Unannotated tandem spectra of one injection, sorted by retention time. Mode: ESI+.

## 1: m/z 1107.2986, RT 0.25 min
# Ion m/z,I(rel)
365.105,1000
366.109,130
367.111,31
423.064,806
424.068,108
425.061,269
426.066,37
765.179,95
766.185,26
767.179,31

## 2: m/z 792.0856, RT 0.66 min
# Ion m/z,I(rel)
171.061,1000
172.069,49
605.115,49
622.036,133
644.012,519
645.005,82
691.932,49
711.930,52

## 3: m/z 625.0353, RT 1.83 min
# Ion m/z,I(rel)
393.971,22
455.986,21
475.993,22
477.990,39
540.006,107
558.017,34
622.029,1000
623.031,189

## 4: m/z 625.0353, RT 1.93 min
# Ion m/z,I(rel)
393.971,26
455.987,21
475.993,22
477.989,45
540.006,114
558.018,38
622.029,1000
623.032,198

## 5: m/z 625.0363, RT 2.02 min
# Ion m/z,I(rel)
393.970,24
455.987,22
475.994,26
477.989,43
540.006,117
558.016,36
622.029,1000
623.031,190

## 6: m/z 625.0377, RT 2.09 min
# Ion m/z,I(rel)
393.970,25
475.995,26
477.989,39
540.005,109
558.017,38
622.029,1000
623.032,191

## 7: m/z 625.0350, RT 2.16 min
# Ion m/z,I(rel)
393.970,22
455.987,23
475.993,25
477.989,44
540.006,120
558.017,35
622.029,1000
623.032,186

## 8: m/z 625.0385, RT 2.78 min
# Ion m/z,I(rel)
393.972,21
455.986,21
475.993,22
477.988,40
540.005,102
558.017,34
622.028,1000
623.031,204

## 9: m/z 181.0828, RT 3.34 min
# Ion m/z,I(rel)
91.054,88
97.968,166
123.085,79
135.013,284
136.021,1000
137.024,98
150.000,122
163.033,130
164.040,934
179.062,900

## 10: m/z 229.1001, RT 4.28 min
# Ion m/z,I(rel)
86.004,139
109.065,72
123.079,51
130.031,621
136.021,87
165.978,231
166.985,1000
167.989,133
168.984,76
210.003,254

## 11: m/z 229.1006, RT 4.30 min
# Ion m/z,I(rel)
86.006,65
123.079,40
130.032,282
135.010,51
136.021,55
165.977,157
166.985,1000
167.987,113
168.980,59
210.004,365

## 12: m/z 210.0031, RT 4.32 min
# Ion m/z,I(rel)
108.005,34
123.012,32
136.020,85
148.022,22
150.064,24
165.976,102
166.985,1000
167.984,64
168.980,68
210.005,145

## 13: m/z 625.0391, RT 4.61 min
# Ion m/z,I(rel)
393.970,25
455.987,22
475.993,27
477.989,44
540.006,122
558.017,39
622.029,1000
623.032,192

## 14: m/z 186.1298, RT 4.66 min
# Ion m/z,I(rel)
84.080,57
93.068,68
108.002,312
109.005,107
118.940,84
122.005,348
165.977,1000
166.983,141
167.972,71
183.986,77

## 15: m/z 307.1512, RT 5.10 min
# Ion m/z,I(rel)
203.142,140
219.174,1000
220.177,190

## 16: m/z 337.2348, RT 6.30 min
# Ion m/z,I(rel)
93.069,56
123.083,84
139.007,65
157.015,69
159.119,71
209.079,69
265.106,71
335.177,140
335.219,57
337.235,1000

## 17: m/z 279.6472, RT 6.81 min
# Ion m/z,I(rel)
86.097,169
104.107,467
112.990,344
125.000,312
136.930,313
162.946,513
166.063,163
180.956,187
184.073,1000
192.957,219

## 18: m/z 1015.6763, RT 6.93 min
# Ion m/z,I(rel)
104.107,189
184.072,1000
459.248,168
496.343,510
518.321,548
520.341,754
521.346,272
522.344,125
542.318,177
1015.673,189

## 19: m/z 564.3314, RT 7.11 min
# Ion m/z,I(rel)
97.027,109
102.055,258
123.042,100
130.085,1000
139.005,92
148.098,86
151.071,82
184.074,107
337.274,520
392.315,99

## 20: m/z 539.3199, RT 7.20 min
# Ion m/z,I(rel)
104.107,25
485.269,29
537.341,1000
539.321,189

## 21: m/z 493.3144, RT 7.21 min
# Ion m/z,I(rel)
104.105,30
123.041,22
137.056,14
155.068,16
184.073,125
193.086,12
197.078,13
381.189,12
478.340,12
493.314,1000

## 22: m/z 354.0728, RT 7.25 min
# Ion m/z,I(rel)
109.103,50
111.080,35
121.100,31
151.147,31
153.037,30
257.017,34
269.023,32
310.047,59
311.050,36
354.072,1000

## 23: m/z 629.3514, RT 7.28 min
# Ion m/z,I(rel)
123.042,190
137.057,105
181.083,91
197.079,126
203.052,180
449.288,276
467.299,747
468.301,150
626.394,270
629.354,1000

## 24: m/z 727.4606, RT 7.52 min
# Ion m/z,I(rel)
123.043,36
137.056,26
179.066,19
179.102,19
184.074,29
197.078,20
209.074,19
357.152,19
605.547,57
727.461,1000

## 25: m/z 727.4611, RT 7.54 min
# Ion m/z,I(rel)
97.067,8
123.042,14
181.085,7
184.074,15
193.083,7
237.108,11
295.154,8
323.143,8
605.549,17
727.460,1000

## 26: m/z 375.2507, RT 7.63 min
# Ion m/z,I(rel)
81.072,48
95.086,55
101.060,35
113.058,50
123.082,50
135.078,49
139.007,66
139.076,38
201.042,38
375.251,1000

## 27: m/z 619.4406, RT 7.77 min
# Ion m/z,I(rel)
331.955,133
393.971,190
413.978,136
415.973,127
455.989,197
475.995,196
477.990,428
540.008,1000
558.018,341
619.440,437

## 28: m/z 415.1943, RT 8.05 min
# Ion m/z,I(rel)
121.061,103
123.041,109
124.048,75
137.058,79
151.075,65
193.082,58
207.101,65
209.077,146
319.196,85
413.325,1000

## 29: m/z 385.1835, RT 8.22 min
# Ion m/z,I(rel)
121.062,102
123.040,172
137.058,53
165.050,61
197.079,57
203.142,82
219.174,1000
220.176,93
255.120,74
311.144,51

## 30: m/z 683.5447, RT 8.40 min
# Ion m/z,I(rel)
123.042,110
181.084,57
195.097,89
197.079,113
207.096,55
209.079,89
237.111,69
353.267,1000
354.272,244
381.195,57

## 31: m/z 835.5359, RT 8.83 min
# Ion m/z,I(rel)
146.982,158
184.074,1000
575.505,854
576.508,355
577.509,64
629.553,48
651.533,149
652.541,63
775.532,85
776.528,52

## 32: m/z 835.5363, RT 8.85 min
# Ion m/z,I(rel)
146.981,127
184.073,915
239.237,61
575.504,1000
576.508,412
577.510,81
651.532,134
652.538,61
775.525,124
776.529,55

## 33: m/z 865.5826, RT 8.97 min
# Ion m/z,I(rel)
95.085,39
123.041,53
184.072,114
209.079,33
265.254,47
267.267,34
341.307,36
605.551,1000
606.555,441
607.556,109

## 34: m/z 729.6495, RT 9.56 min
# Ion m/z,I(rel)
123.041,44
137.058,29
184.073,204
354.337,166
355.341,52
376.319,1000
377.322,284
378.323,38
605.553,72
606.558,42

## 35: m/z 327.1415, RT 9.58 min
# Ion m/z,I(rel)
88.077,78
102.092,97
123.041,101
130.121,85
179.066,78
183.064,142
237.108,103
256.262,82
284.295,1000
285.300,192

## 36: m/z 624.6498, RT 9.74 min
# Ion m/z,I(rel)
312.327,1000
313.330,217
314.333,26
540.007,33
622.030,285
623.033,51

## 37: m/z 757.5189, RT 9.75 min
# Ion m/z,I(rel)
184.073,1000
185.076,47
757.519,327

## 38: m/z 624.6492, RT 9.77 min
# Ion m/z,I(rel)
312.326,173
313.330,36
393.971,23
475.994,26
477.990,38
540.006,103
558.018,33
622.030,1000
623.033,181

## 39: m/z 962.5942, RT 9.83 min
# Ion m/z,I(rel)
123.040,16
283.117,10
305.981,20
681.346,90
682.350,24
683.362,65
684.364,23
799.539,13
800.538,12
962.592,1000

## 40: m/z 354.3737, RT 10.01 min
# Ion m/z,I(rel)
88.076,32
123.079,25
181.083,22
209.078,23
223.095,28
237.108,26
284.295,361
285.296,64
352.299,33
354.374,1000

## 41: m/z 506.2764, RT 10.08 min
# Ion m/z,I(rel)
167.993,1000
168.996,105
206.008,349
224.019,634
242.029,853
243.032,99
339.289,473
340.293,118
488.265,676
489.267,211

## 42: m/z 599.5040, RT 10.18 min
# Ion m/z,I(rel)
95.086,278
123.042,442
137.057,339
209.078,296
237.112,420
295.153,265
311.145,280
329.156,364
341.156,286
599.503,1000

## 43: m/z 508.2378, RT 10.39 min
# Ion m/z,I(rel)
109.101,55
137.043,52
151.148,49
225.130,55
295.209,1000
296.213,176
297.208,71
341.251,240
342.253,64
489.464,50

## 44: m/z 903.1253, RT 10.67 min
# Ion m/z,I(rel)
124.086,24
175.133,13
186.125,17
403.201,21
505.337,15
563.376,18
621.420,15
795.552,14
901.608,15
903.127,1000

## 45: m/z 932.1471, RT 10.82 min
# Ion m/z,I(rel)
175.133,11
253.102,11
447.291,11
505.332,12
563.379,11
621.421,18
622.030,11
737.496,17
795.550,11
932.147,1000

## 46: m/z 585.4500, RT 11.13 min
# Ion m/z,I(rel)
123.041,77
181.081,51
197.077,47
306.279,731
307.281,194
324.290,174
329.158,68
341.158,48
558.016,156
585.450,1000

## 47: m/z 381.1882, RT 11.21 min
# Ion m/z,I(rel)
109.100,704
121.062,691
121.101,602
123.042,1000
179.066,629
181.084,687
195.097,955
209.078,962
251.127,627
381.184,938

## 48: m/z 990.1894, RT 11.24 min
# Ion m/z,I(rel)
447.294,10
505.333,17
563.372,10
622.025,23
679.458,12
680.453,10
737.507,20
795.541,22
853.577,13
990.190,1000

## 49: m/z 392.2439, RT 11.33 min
# Ion m/z,I(rel)
123.080,24
149.021,43
167.993,1000
168.996,80
169.989,125
333.166,26
333.198,26
392.245,185

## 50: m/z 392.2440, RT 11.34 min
# Ion m/z,I(rel)
123.081,21
149.024,28
167.993,1000
168.995,121
169.989,75
333.168,22
333.204,25
335.188,26
392.244,172

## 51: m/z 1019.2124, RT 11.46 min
# Ion m/z,I(rel)
117.090,17
175.134,16
206.139,17
622.025,32
679.458,26
737.515,18
795.544,27
853.587,25
969.662,15
1019.209,1000

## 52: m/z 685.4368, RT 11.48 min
# Ion m/z,I(rel)
123.042,12
195.099,9
197.075,11
323.150,9
329.157,12
341.156,14
367.169,9
369.187,10
385.185,11
685.437,1000

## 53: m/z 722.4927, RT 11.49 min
# Ion m/z,I(rel)
439.205,154
495.266,817
496.270,230
551.329,1000
552.333,364
607.392,954
608.395,391
663.454,649
664.459,308
685.436,413

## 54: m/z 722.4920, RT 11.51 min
# Ion m/z,I(rel)
439.204,163
495.267,899
496.270,294
551.329,1000
552.332,355
607.392,939
608.395,382
663.454,639
664.458,304
685.437,428

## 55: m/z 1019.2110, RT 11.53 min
# Ion m/z,I(rel)
157.121,19
186.124,20
209.077,24
353.157,32
357.149,26
389.253,25
505.338,19
621.422,21
622.031,29
1019.210,1000

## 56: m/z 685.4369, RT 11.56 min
# Ion m/z,I(rel)
685.437,1000

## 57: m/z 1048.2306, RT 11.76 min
# Ion m/z,I(rel)
117.089,28
418.289,20
622.042,29
679.468,28
737.508,34
738.506,20
795.573,16
796.538,21
853.585,22
1048.231,1000

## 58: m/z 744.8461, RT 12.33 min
# Ion m/z,I(rel)
123.039,80
184.074,67
197.078,90
237.108,79
255.119,76
329.155,77
385.183,85
437.221,65
741.671,69
744.843,1000

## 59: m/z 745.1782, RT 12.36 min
# Ion m/z,I(rel)
123.041,62
137.059,49
251.128,46
255.123,58
383.204,47
385.180,65
387.199,64
439.229,49
743.377,65
745.179,1000

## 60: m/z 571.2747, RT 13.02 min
# Ion m/z,I(rel)
123.041,1000
181.083,450
193.081,367
197.077,391
211.095,359
217.104,338
237.111,432
251.126,320
325.156,298
329.157,658

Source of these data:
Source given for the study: food metagenome
Acquired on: maXis
Preparation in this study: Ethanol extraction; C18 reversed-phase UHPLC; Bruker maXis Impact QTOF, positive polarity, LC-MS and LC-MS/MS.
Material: food
Extract: ethanol
Method: C18 RP-UHPLC, maXis Impact, positive mode
Setting: Amazon food
Food: Traditional cake
Data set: UrbanizationGradient Foods
